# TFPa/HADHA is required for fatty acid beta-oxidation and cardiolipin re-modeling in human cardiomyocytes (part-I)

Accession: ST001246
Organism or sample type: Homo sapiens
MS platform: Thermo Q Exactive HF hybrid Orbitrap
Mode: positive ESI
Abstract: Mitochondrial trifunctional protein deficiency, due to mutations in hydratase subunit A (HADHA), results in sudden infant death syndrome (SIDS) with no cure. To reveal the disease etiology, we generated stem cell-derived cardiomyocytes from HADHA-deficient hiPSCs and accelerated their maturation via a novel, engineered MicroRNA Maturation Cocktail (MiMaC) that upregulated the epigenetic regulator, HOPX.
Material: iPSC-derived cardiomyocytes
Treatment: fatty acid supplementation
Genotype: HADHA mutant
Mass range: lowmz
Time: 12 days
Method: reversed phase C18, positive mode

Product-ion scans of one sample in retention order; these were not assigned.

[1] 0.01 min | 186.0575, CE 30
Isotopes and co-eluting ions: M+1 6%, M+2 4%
abundant (> 50 %): [186.0580]
low abundance (≤ 10 %): [93.0572, 106.0651, 168.0474]

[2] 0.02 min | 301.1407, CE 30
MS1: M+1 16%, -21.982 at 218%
abundant (> 50 %): [301.1422]
low abundance (≤ 10 %): [218.1395]

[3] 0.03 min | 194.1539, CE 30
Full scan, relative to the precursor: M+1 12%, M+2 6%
abundant (> 50 %): [194.1538]
low abundance (≤ 10 %): [98.0600, 135.0439]

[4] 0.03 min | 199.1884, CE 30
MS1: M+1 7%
abundant (> 50 %): [199.1886]
low abundance (≤ 10 %): [74.0964, 80.9476, 100.0754]

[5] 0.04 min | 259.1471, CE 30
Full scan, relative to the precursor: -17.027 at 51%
abundant (> 50 %): [80.9480]
less abundant (10–50 %): [82.9449, 94.0292, 218.1513]

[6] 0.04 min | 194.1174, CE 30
abundant (> 50 %): [194.1192]
less abundant (10–50 %): [135.0440]
low abundance (≤ 10 %): [98.0599]

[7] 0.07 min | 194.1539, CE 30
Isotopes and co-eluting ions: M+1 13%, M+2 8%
abundant (> 50 %): [194.1538]
low abundance (≤ 10 %): [98.0599, 135.0439]

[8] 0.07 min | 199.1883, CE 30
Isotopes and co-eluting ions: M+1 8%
abundant (> 50 %): [199.1886]
low abundance (≤ 10 %): [74.0964, 80.9478, 100.0755]

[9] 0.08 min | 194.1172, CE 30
abundant (> 50 %): [194.1192]
less abundant (10–50 %): [135.0439]
low abundance (≤ 10 %): [84.0442, 98.0600]

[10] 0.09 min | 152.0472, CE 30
abundant (> 50 %): [152.0472]
low abundance (≤ 10 %): [83.0391, 107.9600, 110.0713]

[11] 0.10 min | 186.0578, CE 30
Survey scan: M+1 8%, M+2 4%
abundant (> 50 %): [186.0580]
low abundance (≤ 10 %): [93.0573, 106.0652, 168.0474]

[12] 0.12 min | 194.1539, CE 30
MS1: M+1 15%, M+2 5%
abundant (> 50 %): [194.1538]
low abundance (≤ 10 %): [98.0603, 135.0440]

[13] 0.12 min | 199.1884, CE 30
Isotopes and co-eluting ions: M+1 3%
abundant (> 50 %): [199.1886]
low abundance (≤ 10 %): [74.0965, 80.9478, 82.9449]

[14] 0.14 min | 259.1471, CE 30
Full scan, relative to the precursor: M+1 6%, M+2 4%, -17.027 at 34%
abundant (> 50 %): [80.9478]
less abundant (10–50 %): [219.0130, 259.1504]

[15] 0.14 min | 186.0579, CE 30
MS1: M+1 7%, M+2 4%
abundant (> 50 %): [186.0580]
low abundance (≤ 10 %): [93.0572, 106.0651, 168.0473]

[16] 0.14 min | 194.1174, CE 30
abundant (> 50 %): [194.1192]
less abundant (10–50 %): [135.0440]
low abundance (≤ 10 %): [98.0599]

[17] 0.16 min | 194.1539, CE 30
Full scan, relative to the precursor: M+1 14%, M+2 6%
abundant (> 50 %): [194.1538]
low abundance (≤ 10 %): [98.0600, 135.0439]

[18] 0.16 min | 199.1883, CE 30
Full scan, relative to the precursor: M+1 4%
abundant (> 50 %): [199.1885]
low abundance (≤ 10 %): [74.0962, 80.9477, 100.0757]

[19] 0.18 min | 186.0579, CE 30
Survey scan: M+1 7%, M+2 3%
abundant (> 50 %): [186.0580]
low abundance (≤ 10 %): [93.0572, 106.0651, 168.0475]

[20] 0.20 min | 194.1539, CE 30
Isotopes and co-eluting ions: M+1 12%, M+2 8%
abundant (> 50 %): [194.1537]
low abundance (≤ 10 %): [98.0601, 135.0440]

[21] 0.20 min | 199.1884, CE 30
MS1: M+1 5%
abundant (> 50 %): [199.1886]
low abundance (≤ 10 %): [74.0964, 80.9476]

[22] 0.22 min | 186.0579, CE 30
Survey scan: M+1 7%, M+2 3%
abundant (> 50 %): [186.0580]
low abundance (≤ 10 %): [93.0572, 106.0651, 168.0476]

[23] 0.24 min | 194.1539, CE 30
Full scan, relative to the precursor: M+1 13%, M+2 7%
abundant (> 50 %): [194.1538]
low abundance (≤ 10 %): [98.0601, 135.0441]

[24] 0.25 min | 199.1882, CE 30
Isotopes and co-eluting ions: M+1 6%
abundant (> 50 %): [199.1886]
low abundance (≤ 10 %): [74.0964, 80.9477]

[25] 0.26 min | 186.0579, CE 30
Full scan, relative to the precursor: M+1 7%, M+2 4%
abundant (> 50 %): [186.0580]
low abundance (≤ 10 %): [93.0572, 106.0651, 168.0473]

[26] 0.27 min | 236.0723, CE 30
abundant (> 50 %): [104.0706]
less abundant (10–50 %): [171.1196, 219.0474]
low abundance (≤ 10 %): [78.9880, 133.1044, 141.0005, 218.1411, 236.0723]

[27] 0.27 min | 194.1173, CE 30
abundant (> 50 %): [194.1191]
less abundant (10–50 %): [135.0437]
low abundance (≤ 10 %): [98.0598, 104.0703]

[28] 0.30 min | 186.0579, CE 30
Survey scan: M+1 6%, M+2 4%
abundant (> 50 %): [186.0579]
low abundance (≤ 10 %): [93.0574, 106.0650, 168.0475]

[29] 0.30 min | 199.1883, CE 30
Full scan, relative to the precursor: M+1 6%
abundant (> 50 %): [199.1886]
low abundance (≤ 10 %): [74.0965, 80.9478, 100.0757]

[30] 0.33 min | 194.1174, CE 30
abundant (> 50 %): [194.1192]
less abundant (10–50 %): [135.0439]
low abundance (≤ 10 %): [98.0598, 104.0706]

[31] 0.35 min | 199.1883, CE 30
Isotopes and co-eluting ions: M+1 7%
abundant (> 50 %): [199.1886]
low abundance (≤ 10 %): [74.0964, 80.9479, 100.0757]

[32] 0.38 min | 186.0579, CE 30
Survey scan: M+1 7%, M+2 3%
abundant (> 50 %): [186.0580]
low abundance (≤ 10 %): [93.0573, 106.0652, 168.0474]

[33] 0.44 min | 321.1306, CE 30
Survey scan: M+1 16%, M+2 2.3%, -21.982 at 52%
abundant (> 50 %): [321.1306]
low abundance (≤ 10 %): [187.0575]

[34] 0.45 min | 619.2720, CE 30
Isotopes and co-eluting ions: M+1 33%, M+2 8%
abundant (> 50 %): [321.1306]

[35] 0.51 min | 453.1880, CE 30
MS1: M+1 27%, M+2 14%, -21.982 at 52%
abundant (> 50 %): [453.1880]

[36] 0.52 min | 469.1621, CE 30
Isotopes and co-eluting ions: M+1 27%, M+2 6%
abundant (> 50 %): [469.1622]

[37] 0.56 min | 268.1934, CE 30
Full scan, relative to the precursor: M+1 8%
abundant (> 50 %): [211.1228, 268.1927]
less abundant (10–50 %): [253.1696]
low abundance (≤ 10 %): [183.0915, 184.0955]

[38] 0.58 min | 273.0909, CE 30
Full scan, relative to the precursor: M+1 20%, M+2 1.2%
abundant (> 50 %): [273.0907]
low abundance (≤ 10 %): [217.9195, 255.2142]

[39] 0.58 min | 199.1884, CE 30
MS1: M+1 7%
abundant (> 50 %): [199.1886]
low abundance (≤ 10 %): [74.0963, 100.0756]

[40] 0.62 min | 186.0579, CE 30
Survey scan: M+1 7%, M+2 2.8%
abundant (> 50 %): [186.0580]
low abundance (≤ 10 %): [93.0573, 106.0651, 168.0472]
